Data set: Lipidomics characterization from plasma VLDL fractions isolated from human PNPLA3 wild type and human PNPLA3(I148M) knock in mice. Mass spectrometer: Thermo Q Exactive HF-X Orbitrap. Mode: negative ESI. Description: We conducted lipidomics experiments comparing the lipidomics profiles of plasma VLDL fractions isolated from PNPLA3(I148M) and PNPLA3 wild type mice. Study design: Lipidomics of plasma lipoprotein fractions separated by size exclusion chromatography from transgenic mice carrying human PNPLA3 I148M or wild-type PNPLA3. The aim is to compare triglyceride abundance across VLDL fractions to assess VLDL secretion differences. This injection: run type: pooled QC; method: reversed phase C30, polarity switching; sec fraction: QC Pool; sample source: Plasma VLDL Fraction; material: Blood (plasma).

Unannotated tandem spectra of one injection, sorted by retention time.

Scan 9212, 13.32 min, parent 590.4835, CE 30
50.0515 88
90.0182 80
97.0304 67
99.9346 78
101.8993 85
146.9138 83
182.1730 82
273.1733 84
285.1222 90
379.4230 90
435.2335 100
455.5428 94
498.5397 86

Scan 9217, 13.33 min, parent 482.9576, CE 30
59.0127 100
91.0210 29
97.8698 21
106.8870 22
169.0102 24
293.8987 25
393.4092 27
412.8037 24
467.3930 38

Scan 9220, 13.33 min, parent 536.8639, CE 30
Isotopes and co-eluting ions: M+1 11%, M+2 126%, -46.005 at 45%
59.0127 100
165.8039 63
377.9348 66
409.0656 63
493.0047 60

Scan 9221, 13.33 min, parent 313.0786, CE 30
74.9897 7
88.9117 4
91.0210 100
113.9691 5
132.9953 4
137.9553 5
145.8699 4
210.2288 8
210.2369 32
210.2496 41
292.6852 5
297.0475 5
309.8035 4

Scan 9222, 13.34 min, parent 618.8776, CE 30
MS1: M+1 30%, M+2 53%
61.9873 13
70.9598 11
86.0536 10
100.9327 12
115.9196 21
150.9880 13
158.9748 13
171.2073 12
211.1213 33
211.1341 100
340.0467 12
445.2098 11
504.4410 12

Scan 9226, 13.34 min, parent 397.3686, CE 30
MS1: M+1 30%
59.0127 100
144.8161 9
178.0855 9
210.7989 83
210.8115 30
232.9914 9
281.1348 10
351.3632 13
397.3681 83

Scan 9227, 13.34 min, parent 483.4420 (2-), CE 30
91.0209 4
104.6676 3
106.0505 3
114.8816 3
130.6328 3
206.7750 3
210.2435 39
210.2560 9
210.2628 5
286.1325 4
302.5882 7
302.6077 6
467.3918 5
483.4413 100

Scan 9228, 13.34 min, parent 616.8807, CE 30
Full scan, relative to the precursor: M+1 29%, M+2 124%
61.9793 100
69.0965 84
98.1006 93
105.9620 80
196.0445 94
240.8934 97
429.4735 96
522.6677 90

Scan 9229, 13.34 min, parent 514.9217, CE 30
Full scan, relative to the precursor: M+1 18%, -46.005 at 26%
106.8572 8
207.9457 10
211.2363 16
211.2461 100
211.2597 16

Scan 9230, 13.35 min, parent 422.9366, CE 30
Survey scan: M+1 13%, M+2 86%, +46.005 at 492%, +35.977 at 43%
140.1568 80
206.0000 100
211.2445 93
234.8945 91
256.8034 97

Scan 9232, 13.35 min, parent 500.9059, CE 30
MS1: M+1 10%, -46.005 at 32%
84.9764 6
93.0167 14
112.0592 5
162.0305 6
210.2151 100
336.0633 6
361.7742 6
389.7935 7

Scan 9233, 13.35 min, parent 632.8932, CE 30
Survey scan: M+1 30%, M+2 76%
100.8728 51
100.9324 64
115.9197 100
122.8493 56
158.9742 76
162.0315 66
170.1211 55
266.1247 51
281.2093 51
362.2553 57
383.7612 55
383.9665 57
394.1574 55

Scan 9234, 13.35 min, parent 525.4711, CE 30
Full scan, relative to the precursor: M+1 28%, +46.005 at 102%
68.9334 23
91.0209 100
138.0408 20
201.1272 23
239.9398 22
281.7512 24
366.9385 25
395.4408 25
411.0159 24
419.1013 22
424.9470 25
509.4396 82
525.4741 28

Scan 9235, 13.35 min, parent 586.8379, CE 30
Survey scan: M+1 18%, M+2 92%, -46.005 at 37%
52.0142 91
67.8812 89
169.9593 86
194.0490 87
242.8463 92
295.1684 90
393.0383 100

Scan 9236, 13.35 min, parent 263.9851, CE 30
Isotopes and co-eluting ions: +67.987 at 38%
53.9023 9
61.9871 14
82.9733 11
86.1082 11
105.1326 11
112.8854 11
128.0091 100
149.8546 13
182.8614 11
195.9845 12

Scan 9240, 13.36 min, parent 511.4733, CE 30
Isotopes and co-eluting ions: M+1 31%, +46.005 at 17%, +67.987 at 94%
59.0126 15
62.9531 13
63.0347 12
91.0210 16
162.0430 18
177.9200 14
195.1484 15
212.7604 53
212.7732 41
384.4042 15
424.3035 14
427.4168 15
480.8922 15
511.4724 100

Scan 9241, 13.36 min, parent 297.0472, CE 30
141.1114 14
219.1164 15
232.9242 30
281.0161 38
297.0476 100

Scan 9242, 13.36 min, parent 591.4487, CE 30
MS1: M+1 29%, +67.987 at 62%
61.9872 92
65.8874 72
115.8516 83
133.1691 84
152.8098 80
162.0255 100
202.9913 86
203.0778 83
382.1482 84

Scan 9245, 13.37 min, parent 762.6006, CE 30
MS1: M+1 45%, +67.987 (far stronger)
61.9873 100

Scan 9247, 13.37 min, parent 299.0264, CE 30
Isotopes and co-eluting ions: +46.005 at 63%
70.0584 10
154.9132 8
276.3044 10
282.9949 65
299.0264 100

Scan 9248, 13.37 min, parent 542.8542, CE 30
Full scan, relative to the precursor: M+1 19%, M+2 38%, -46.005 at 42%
118.1178 91
126.0736 100
161.0866 82
176.8722 83
185.0606 87
216.9035 89
272.0208 95
278.9069 78
354.8891 79
433.3304 98
462.3250 93

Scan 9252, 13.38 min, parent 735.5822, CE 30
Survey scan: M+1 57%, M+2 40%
54.0824 97
84.1136 89
151.8339 96
388.8254 100

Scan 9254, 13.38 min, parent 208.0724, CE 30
54.0842 4
74.9804 5
166.0615 100
180.9648 5
208.0723 9

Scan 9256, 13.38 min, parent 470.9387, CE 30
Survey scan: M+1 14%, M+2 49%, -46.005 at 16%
79.9593 7
114.1319 8
137.1658 7
177.8167 7
210.8951 100
393.3867 8
438.4200 9

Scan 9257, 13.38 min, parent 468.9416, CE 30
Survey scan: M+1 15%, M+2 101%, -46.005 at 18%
52.0637 33
59.0128 100
73.1070 32
126.1265 29
162.1850 34
343.9092 33
424.4233 83
438.4402 37

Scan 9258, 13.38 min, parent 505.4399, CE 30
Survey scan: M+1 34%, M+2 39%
95.0344 86
180.1987 76
212.2499 94
296.8438 84
379.9149 100

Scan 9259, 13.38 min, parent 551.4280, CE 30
59.0128 100
91.0210 44
106.8687 34
114.1336 32
157.0027 32
195.8372 32
229.2807 32
370.9492 47
392.2498 31
458.1750 35
463.2237 32
482.8905 36
521.5298 57
539.6352 32

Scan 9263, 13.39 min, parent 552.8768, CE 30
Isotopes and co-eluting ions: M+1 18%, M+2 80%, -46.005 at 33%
59.0129 20
71.0336 15
77.9463 14
91.0211 16
92.9643 15
100.9297 14
107.0590 14
112.0313 14
115.9196 16
139.8572 15
198.0598 16
212.9204 100
212.9325 33
381.0043 15

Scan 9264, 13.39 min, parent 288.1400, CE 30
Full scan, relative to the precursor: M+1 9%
66.9670 8
82.0671 9
92.9398 9
99.9245 9
112.1384 9
117.0703 8
194.2297 9
202.0298 16
210.7706 20
210.7833 100
222.9194 9
230.0979 9
245.0847 64
247.7735 8

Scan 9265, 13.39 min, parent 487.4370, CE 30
61.9873 28
191.8435 19
213.0901 100
220.1385 15
288.1761 15

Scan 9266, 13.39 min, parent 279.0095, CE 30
128.0092 100
135.0742 4
148.1714 4
159.1465 4
178.8174 5
232.9259 9

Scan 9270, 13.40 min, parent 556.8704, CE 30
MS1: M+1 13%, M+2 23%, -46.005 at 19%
93.0167 100
96.9788 75
102.8561 70
135.0287 83
137.0822 81
235.8051 83
279.7626 97
480.4794 87

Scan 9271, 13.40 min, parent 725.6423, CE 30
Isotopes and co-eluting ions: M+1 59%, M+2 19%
78.9216 77
155.8852 84
169.8722 100
207.9244 73
233.0989 95
307.3158 88
348.2264 79
360.9423 93
380.7893 87
424.7355 92
595.2616 85
673.9719 92
685.5118 81
695.9619 94

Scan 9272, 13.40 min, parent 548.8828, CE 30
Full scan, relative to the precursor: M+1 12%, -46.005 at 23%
64.8939 99
69.0032 95
70.9162 98
135.0180 89
150.8720 95
162.9002 100
219.2066 94
343.6656 96
357.0148 92
515.3328 94

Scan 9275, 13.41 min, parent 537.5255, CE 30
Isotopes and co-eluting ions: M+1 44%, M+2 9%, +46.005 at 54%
59.0128 100
61.9872 30
79.0869 15
91.0208 26
140.8580 14
272.1448 17
485.7246 17
507.5138 24
537.5248 68

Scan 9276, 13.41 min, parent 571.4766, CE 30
50.0023 85
106.8775 83
414.6799 82
458.4493 84
526.3484 100

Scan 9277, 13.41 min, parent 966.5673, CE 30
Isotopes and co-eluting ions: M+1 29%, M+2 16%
79.9526 6
112.9847 100
122.1134 6
190.1740 6
204.2125 8
367.9949 7
380.9515 7
402.8160 7
891.2982 7
899.9178 7
915.6246 8
920.2623 7

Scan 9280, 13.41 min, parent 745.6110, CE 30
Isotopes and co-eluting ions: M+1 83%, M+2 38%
59.0901 9
61.9872 17
100.9324 10
184.1440 9
187.8394 10
210.8584 17
210.8707 100
348.7669 10
509.3615 10
572.3989 10
603.2167 11
633.4008 12
668.4421 11
686.6385 11

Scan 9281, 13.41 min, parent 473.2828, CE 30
73.0200 3
73.9131 3
112.8724 3
156.9198 3
267.8732 3
295.9145 3
357.8441 3
473.2824 100

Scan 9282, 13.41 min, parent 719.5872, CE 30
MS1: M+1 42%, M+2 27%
61.9872 100
86.9096 70
129.1091 68
359.3542 90
395.8401 84
412.8054 84
524.7718 88
683.9022 88
708.3688 88

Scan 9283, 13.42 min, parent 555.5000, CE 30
61.9872 21
93.0166 47
162.0279 10
186.8315 9
283.2765 9
443.2256 9
451.5287 9
472.4949 10
533.0987 9
555.4975 100

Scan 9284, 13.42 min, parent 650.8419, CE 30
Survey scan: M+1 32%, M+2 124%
61.9872 68
77.1103 42
100.9326 55
115.9196 100
158.9746 95
200.9783 42
270.1221 47
362.7403 40
437.2910 51
502.0304 45
506.2943 45

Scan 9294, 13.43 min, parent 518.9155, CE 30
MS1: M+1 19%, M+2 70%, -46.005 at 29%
61.0758 83
91.0816 86
92.1156 78
147.9325 81
162.0299 100
194.7662 75
218.1642 83
253.2326 88
281.3108 83
281.8832 87
311.0631 87
335.2334 87
482.7653 93

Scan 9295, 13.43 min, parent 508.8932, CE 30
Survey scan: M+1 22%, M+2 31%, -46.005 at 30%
59.0127 100
177.9328 16
219.7729 17
233.7353 17
257.1834 16
336.2704 19
338.8075 16
479.4828 29

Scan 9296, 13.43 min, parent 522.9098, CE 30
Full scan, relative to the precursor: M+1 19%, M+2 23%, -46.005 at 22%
59.0128 100
68.9644 39
128.9375 36
424.2389 43
479.4842 60

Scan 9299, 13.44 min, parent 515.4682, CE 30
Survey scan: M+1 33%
62.0849 86
317.2776 94
337.2413 96
344.8293 82
348.7358 83
429.9131 84
460.5129 100
475.2044 84

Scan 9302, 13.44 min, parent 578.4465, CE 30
61.9872 100
118.0393 67
175.8511 60
218.1911 71
223.2128 69
273.9460 63
286.7759 68
402.0222 75

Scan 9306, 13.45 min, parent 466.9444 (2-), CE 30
76.7970 9
87.0441 25
124.5312 9
210.4877 100
216.5632 10
250.3951 10
302.5934 25
302.6111 16
423.4211 96
437.4370 58
441.9445 10
461.0008 10
604.0109 11
706.8151 10

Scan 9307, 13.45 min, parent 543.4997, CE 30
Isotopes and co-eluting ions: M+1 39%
113.6118 8
123.3642 8
169.2440 8
210.7586 100
214.3811 8
302.5920 14
302.6090 10
316.7475 8
454.9125 7

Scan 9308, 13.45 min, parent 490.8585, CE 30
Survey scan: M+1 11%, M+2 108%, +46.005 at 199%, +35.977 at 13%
83.1011 49
96.9150 53
101.0083 60
137.8356 56
149.8261 54
210.7547 100
240.1170 53
240.9542 51
261.9828 62
283.2686 55
422.6983 55
467.1853 76

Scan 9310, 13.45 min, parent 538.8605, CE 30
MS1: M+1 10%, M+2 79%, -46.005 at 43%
59.0129 15
179.1942 7
204.0038 7
210.8104 14
210.8196 100
268.8915 8
359.2562 8
372.2352 8
395.9568 8
469.9467 8

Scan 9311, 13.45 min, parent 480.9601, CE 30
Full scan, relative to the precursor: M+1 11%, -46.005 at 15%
53.9529 4
59.0127 100
78.0825 5
133.0628 4
163.8032 4
219.0365 4
409.3108 9
437.4380 5
451.4522 26

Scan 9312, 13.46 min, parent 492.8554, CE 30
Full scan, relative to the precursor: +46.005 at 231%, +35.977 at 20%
109.9160 9
193.1676 9
211.1463 100
324.1711 10
400.9837 8
401.0948 9
429.0572 8
440.3299 9
470.3848 9

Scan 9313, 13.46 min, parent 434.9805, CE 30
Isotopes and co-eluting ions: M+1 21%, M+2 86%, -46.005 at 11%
57.0011 71
97.1321 83
148.9225 82
168.1165 87
188.1577 85
206.2296 81
298.9971 88
376.7411 100
399.6924 83

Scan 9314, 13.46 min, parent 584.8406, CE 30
65.9780 51
93.0166 100
100.9328 74
125.1401 47
158.9750 56
191.0995 52
191.1099 53
200.0674 55
203.9382 48
227.1400 52
233.2280 48
243.9512 50
295.2870 58
380.4443 54

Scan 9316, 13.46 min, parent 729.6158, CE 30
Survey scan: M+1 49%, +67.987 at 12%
77.8790 73
77.9182 81
115.0855 81
121.8755 84
173.0540 88
292.1162 91
366.0333 89
422.7413 86
549.9832 89
624.5728 100

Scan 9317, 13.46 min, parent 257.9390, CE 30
106.9249 2
128.0091 12
182.9622 2
190.2063 2
257.9391 100

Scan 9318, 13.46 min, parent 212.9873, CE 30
69.0001 4
83.8676 5
108.0753 4
112.9847 15
118.9233 45
128.0092 100
151.1119 5
152.9857 7
164.9459 4
166.9926 6
168.9887 47
169.1231 6

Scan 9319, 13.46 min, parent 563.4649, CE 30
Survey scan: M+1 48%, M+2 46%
75.0082 7
188.8869 8
210.7823 15
210.7937 100
237.8422 8
433.0215 8
486.3951 8

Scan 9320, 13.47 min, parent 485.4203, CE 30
91.0207 23
93.0166 39
101.9395 17
210.7667 31
210.7760 24
210.7937 24
268.7491 22
351.8673 21
416.4481 19
426.9903 19
453.7481 20
476.2056 18
477.7313 23
485.4187 100

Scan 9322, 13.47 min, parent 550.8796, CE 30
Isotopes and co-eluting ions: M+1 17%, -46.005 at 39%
59.0129 100
69.9394 52
72.8950 57
266.9408 66
437.4669 62

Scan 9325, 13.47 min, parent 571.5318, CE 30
53.9785 21
61.9873 46
71.0833 20
98.1190 18
191.8368 19
210.2674 100
224.8721 22
457.4919 20
465.0395 22
465.9821 22
470.5377 21
488.2264 22

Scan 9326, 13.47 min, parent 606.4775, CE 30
61.9873 92
193.1345 88
210.2557 100
453.5494 83
464.0738 89

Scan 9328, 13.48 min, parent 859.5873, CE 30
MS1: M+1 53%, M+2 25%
100.9325 63
102.0462 6
111.0109 7
115.9197 100
124.8829 6
158.9747 61
191.9650 6
250.7678 8
418.4839 8
662.3343 7

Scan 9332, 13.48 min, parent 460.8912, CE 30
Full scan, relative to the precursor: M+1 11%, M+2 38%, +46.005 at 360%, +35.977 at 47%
131.8609 61
147.1245 63
210.9210 65
210.9489 100
256.9111 63
269.0124 67
279.1933 69
354.3514 63
387.7584 64

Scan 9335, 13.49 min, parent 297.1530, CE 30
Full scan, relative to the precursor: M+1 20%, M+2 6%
149.0097 1
187.0468 1
198.9098 1
232.9241 2
281.0163 3
297.1530 100

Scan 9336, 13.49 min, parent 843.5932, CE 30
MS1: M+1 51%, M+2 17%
61.0594 6
100.9325 47
115.9197 66
152.9199 7
158.9746 50
162.0985 7
166.8373 7
183.0002 7
210.2398 100
230.2084 6
323.7602 7
402.1489 7
551.2510 6
609.4034 7

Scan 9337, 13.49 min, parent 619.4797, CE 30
215.7932 87
298.8463 88
308.1225 89
377.9126 93
381.1247 100
494.8195 80
504.9520 81

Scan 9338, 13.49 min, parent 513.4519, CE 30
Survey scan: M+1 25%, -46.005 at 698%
74.1007 29
91.0210 25
93.0167 53
140.1496 24
158.9759 23
159.1023 20
188.1722 26
231.7851 23
252.7681 20
271.2178 22
402.2144 21
513.4484 100

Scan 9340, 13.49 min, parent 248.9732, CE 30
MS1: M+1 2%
248.9423 1
248.9494 1
248.9731 100
248.9974 1
249.0033 1
249.0419 1

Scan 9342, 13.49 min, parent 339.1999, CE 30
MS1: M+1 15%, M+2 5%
70.9470 2
212.1440 3
339.1998 100

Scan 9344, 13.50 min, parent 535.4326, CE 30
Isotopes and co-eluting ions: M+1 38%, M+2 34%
61.9873 100
101.9066 90
110.1383 79
157.8151 84
185.8988 73
228.8969 84
243.1214 78
429.3334 84
429.9662 76
511.8579 85
522.5998 76

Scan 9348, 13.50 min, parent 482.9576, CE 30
50.0667 25
59.0127 100
77.9739 23
183.0460 22
224.8378 26
393.4066 26
402.2707 27
452.4565 54

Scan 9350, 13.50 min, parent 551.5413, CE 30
59.0127 59
102.0883 31
145.9201 33
150.8103 39
162.0779 31
162.0847 35
165.8965 33
227.9564 40
251.8212 36
412.6825 37
551.5416 100

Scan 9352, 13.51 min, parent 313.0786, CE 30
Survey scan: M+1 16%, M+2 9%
55.0406 5
59.0128 6
62.9679 5
88.8731 5
91.0210 100
132.1221 5
157.9879 6
162.1013 6
233.1347 5
247.1428 5
275.9432 5
306.0009 5

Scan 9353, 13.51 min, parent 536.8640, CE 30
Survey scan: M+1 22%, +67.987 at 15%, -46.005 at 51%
51.0484 6
59.0127 13
70.0656 7
135.1546 6
210.2349 21
210.2476 100
239.8739 6
262.9646 6
269.8596 6
274.8823 7
388.8752 7
507.5157 11

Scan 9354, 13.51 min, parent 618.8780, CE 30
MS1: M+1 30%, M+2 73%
100.9329 52
107.9259 33
115.9197 52
210.2110 39
210.2385 100
210.2644 31
297.7663 36
349.6889 33
460.3940 32

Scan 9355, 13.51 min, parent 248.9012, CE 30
248.9423 1
248.9731 100
248.9970 1
249.0034 1
249.0451 1

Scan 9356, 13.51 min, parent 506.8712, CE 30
54.9467 68
101.0523 74
194.7838 82
212.1705 76
379.1342 73
431.9485 87
439.4142 100
471.8846 78
487.3965 81
494.0509 91

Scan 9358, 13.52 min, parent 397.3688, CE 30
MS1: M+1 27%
59.0127 82
61.9766 7
210.8054 98
218.0789 7
236.0180 7
263.7060 7
271.0773 7
314.0319 8
363.2814 8
397.3688 100

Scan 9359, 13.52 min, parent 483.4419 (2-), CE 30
86.5598 3
91.0210 4
107.5831 4
210.2468 60
296.6319 4
302.5932 15
437.4359 5
467.3914 5
483.4416 100
524.6306 4
800.4263 5
916.1788 5

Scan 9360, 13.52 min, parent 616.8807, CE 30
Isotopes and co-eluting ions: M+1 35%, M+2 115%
59.9204 72
115.9197 76
136.1393 78
144.0244 87
220.1225 73
531.7927 100
575.8990 84

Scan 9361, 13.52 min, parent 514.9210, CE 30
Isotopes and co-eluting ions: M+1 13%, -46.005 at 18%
98.9186 63
174.9556 100
193.0618 66
202.0632 75
307.2725 74

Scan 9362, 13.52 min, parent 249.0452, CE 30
248.8971 1
248.9423 1
248.9731 100
249.0031 1

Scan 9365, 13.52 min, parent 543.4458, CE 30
210.8746 100
333.7497 10
491.8034 9
512.6667 8

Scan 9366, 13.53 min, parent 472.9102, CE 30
55.4589 19
66.5132 23
91.5011 21
92.8812 20
146.3107 19
149.6582 20
259.4459 22
266.8228 21
296.5273 21
302.5970 100
306.5558 19

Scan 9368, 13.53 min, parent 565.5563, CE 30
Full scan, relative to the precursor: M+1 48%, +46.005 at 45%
59.0127 100
70.0118 28
123.0344 30
126.0544 29
191.8748 29
217.8238 28
237.2728 35
340.0161 36
360.9732 34
481.1891 39
565.5563 55

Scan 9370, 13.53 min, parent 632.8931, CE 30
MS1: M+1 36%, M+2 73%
75.0579 10
96.0523 8
115.9194 11
150.1408 9
162.8159 10
174.1645 8
182.9104 8
210.2132 54
210.2261 100
374.9749 9
381.1566 9
459.3821 9
519.1673 10
609.1786 9

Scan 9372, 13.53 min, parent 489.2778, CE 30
67.0351 10
161.0559 9
184.8102 11
214.8039 51
242.7478 12
242.9602 9
249.2014 10
273.0616 10
283.1105 100
307.8188 11
310.0937 10
313.7665 10
320.8488 13
468.7159 11

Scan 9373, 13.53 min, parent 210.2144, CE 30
53.0141 57
58.0070 69
74.9904 58
84.9528 61
89.9266 51
97.1169 57
112.9844 100

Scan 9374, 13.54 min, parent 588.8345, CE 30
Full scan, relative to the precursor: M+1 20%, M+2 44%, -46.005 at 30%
116.8437 74
145.9908 74
177.0641 79
271.9802 80
285.2979 85
475.1720 100
524.7202 73
560.4304 83
